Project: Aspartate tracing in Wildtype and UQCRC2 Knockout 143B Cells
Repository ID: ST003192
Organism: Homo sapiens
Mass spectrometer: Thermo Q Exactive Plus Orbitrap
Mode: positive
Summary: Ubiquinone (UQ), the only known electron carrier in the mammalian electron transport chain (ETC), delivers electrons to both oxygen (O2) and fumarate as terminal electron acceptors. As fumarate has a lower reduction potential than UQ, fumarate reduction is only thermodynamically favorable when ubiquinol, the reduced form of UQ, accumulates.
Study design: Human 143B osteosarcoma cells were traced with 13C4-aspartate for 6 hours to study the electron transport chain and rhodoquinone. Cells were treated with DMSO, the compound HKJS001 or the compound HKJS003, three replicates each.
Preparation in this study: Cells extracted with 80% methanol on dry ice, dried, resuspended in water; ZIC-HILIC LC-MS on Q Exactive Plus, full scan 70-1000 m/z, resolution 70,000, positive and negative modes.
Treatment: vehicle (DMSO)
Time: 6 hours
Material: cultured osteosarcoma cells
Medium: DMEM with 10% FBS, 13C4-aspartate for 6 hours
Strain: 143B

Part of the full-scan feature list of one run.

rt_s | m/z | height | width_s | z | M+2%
6 | 74.097 | 1.6e7 | 7 | - | -
10 | 74.097 | 1.6e7 | 12 | - | -
22 | 74.097 | 1.4e7 | 23 | - | -
22 | 157.079 | 1.4e6 | 6 | - | -
29 | 104.107 | 1.3e6 | 16 | - | -
32 | 144.982 | 3.3e6 | 9 | 1 | 44
34 | 155.154 | 4.4e6 | 34 | - | -
39 | 130.159 | 4.6e6 | 38 | - | -
41 | 133.076 | 5.0e5 | 6 | - | -
42 | 74.097 | 1.1e7 | 10 | - | -
45 | 171.149 | 7.4e6 | 6 | - | -
45 | 88.076 | 6.6e6 | 13 | - | -
48 | 104.107 | 1.9e6 | 22 | - | -
50 | 158.096 | 1.1e6 | 134 | - | -
53 | 144.982 | 2.4e6 | 16 | - | -
57 | 74.097 | 1.0e7 | 15 | - | -
57 | 171.149 | 7.5e6 | 18 | - | -
57 | 88.076 | 6.4e6 | 15 | - | -
66 | 74.097 | 9.6e6 | 9 | - | -
66 | 118.086 | 1.2e6 | 160 | - | -
67 | 171.149 | 7.8e6 | 12 | - | -
69 | 74.097 | 9.8e6 | 15 | - | -
74 | 88.076 | 6.8e6 | 9 | - | -
76 | 123.055 | 1.6e6 | 41 | - | -
77 | 74.097 | 8.3e6 | 29 | - | -
77 | 88.076 | 7.0e6 | 29 | - | -
80 | 146.980 | 1.2e6 | 7 | 1 | -
82 | 130.159 | 9.0e6 | 50 | 1 | -
85 | 520.355 | 8.5e5 | 9 | 1 | -
85 | 627.534 | 5.4e5 | 9 | 1 | -
85 | 904.589 | 5.1e5 | 9 | 1 | 18
86 | 215.154 | 8.1e6 | 6 | 1 | -
86 | 391.284 | 2.9e6 | 9 | 1 | -
86 | 149.023 | 2.7e6 | 12 | 1 | -
86 | 436.342 | 2.4e6 | 10 | 1 | 5
86 | 243.185 | 1.9e6 | 6 | 1 | -
86 | 532.355 | 7.7e5 | 9 | 1 | -
86 | 854.568 | 7.3e5 | 9 | 1 | -
86 | 157.079 | 7.0e5 | 6 | - | -
86 | 708.510 | 4.8e5 | 10 | 1 | 19
86 | 213.138 | 4.3e5 | 7 | - | -
88 | 830.568 | 1.0e6 | 10 | 1 | -
88 | 856.583 | 7.8e5 | 10 | 1 | -
88 | 663.453 | 7.5e5 | 9 | 1 | 10
88 | 766.536 | 6.7e5 | 12 | 1 | -
88 | 804.553 | 4.6e5 | 10 | 1 | -
88 | 750.542 | 4.6e5 | 13 | 1 | -
89 | 808.583 | 6.9e6 | 13 | 1 | -
89 | 782.568 | 5.7e6 | 13 | 1 | -
89 | 806.568 | 4.1e6 | 13 | 1 | -
89 | 832.583 | 3.0e6 | 12 | 1 | -
89 | 834.599 | 2.3e6 | 14 | 1 | -
89 | 780.553 | 1.4e6 | 12 | 1 | -
89 | 756.553 | 1.2e6 | 14 | 1 | -
89 | 730.537 | 1.1e6 | 14 | 1 | -
89 | 766.573 | 1.0e6 | 14 | 1 | -
89 | 768.552 | 1.0e6 | 17 | 1 | -
89 | 84.509 | 9.6e5 | 7 | - | -
89 | 704.523 | 7.5e5 | 14 | 1 | -
89 | 858.598 | 4.6e5 | 12 | 1 | -
89 | 724.527 | 4.5e5 | 13 | 1 | -
90 | 792.588 | 1.5e6 | 14 | 1 | -
90 | 744.553 | 6.6e5 | 17 | 1 | -
90 | 718.537 | 5.7e5 | 14 | 1 | -
92 | 758.568 | 8.0e6 | 17 | 1 | -
92 | 784.583 | 5.1e6 | 17 | 1 | -
92 | 393.285 | 7.5e5 | 22 | 1 | -
93 | 732.553 | 8.9e6 | 17 | 1 | -
93 | 810.599 | 4.2e6 | 19 | 1 | 29
93 | 706.537 | 3.5e6 | 17 | 1 | 10
93 | 768.588 | 2.7e6 | 19 | 1 | -
93 | 746.568 | 2.2e6 | 20 | 1 | 15
93 | 794.604 | 2.1e6 | 17 | 1 | -
93 | 836.614 | 1.5e6 | 19 | 1 | -
93 | 772.583 | 1.0e6 | 19 | 1 | -
93 | 376.259 | 7.1e5 | 22 | 1 | -
93 | 820.619 | 6.8e5 | 17 | 1 | -
93 | 81.394 | 4.3e5 | 14 | - | -
93 | 293.190 | 4.3e5 | 20 | 2 | -
95 | 786.599 | 1.1e7 | 23 | 1 | -
95 | 703.574 | 3.5e6 | 25 | 1 | 23
95 | 718.573 | 1.5e6 | 23 | 1 | -
95 | 744.589 | 1.4e6 | 22 | 1 | -
95 | 184.073 | 1.2e6 | 25 | - | -
95 | 87.399 | 5.4e5 | 20 | - | -
95 | 720.552 | 5.3e5 | 22 | 1 | -
96 | 760.584 | 2.7e7 | 22 | 1 | 13
96 | 734.568 | 4.3e6 | 23 | - | -
96 | 84.509 | 1.4e6 | 10 | - | -
96 | 797.623 | 6.7e5 | 23 | - | -
96 | 84.620 | 6.1e5 | 22 | - | -
98 | 692.558 | 7.5e5 | 23 | 1 | -
98 | 822.635 | 5.0e5 | 23 | 1 | -
101 | 746.604 | 4.2e6 | 27 | 1 | 12
101 | 788.613 | 3.4e6 | 29 | 1 | 10
101 | 735.572 | 1.8e6 | 25 | 1 | 6
101 | 796.619 | 1.5e6 | 25 | - | -
101 | 720.588 | 1.3e6 | 27 | 1 | -
101 | 814.629 | 6.2e5 | 27 | 1 | 21
102 | 113.060 | 9.4e5 | 22 | - | -
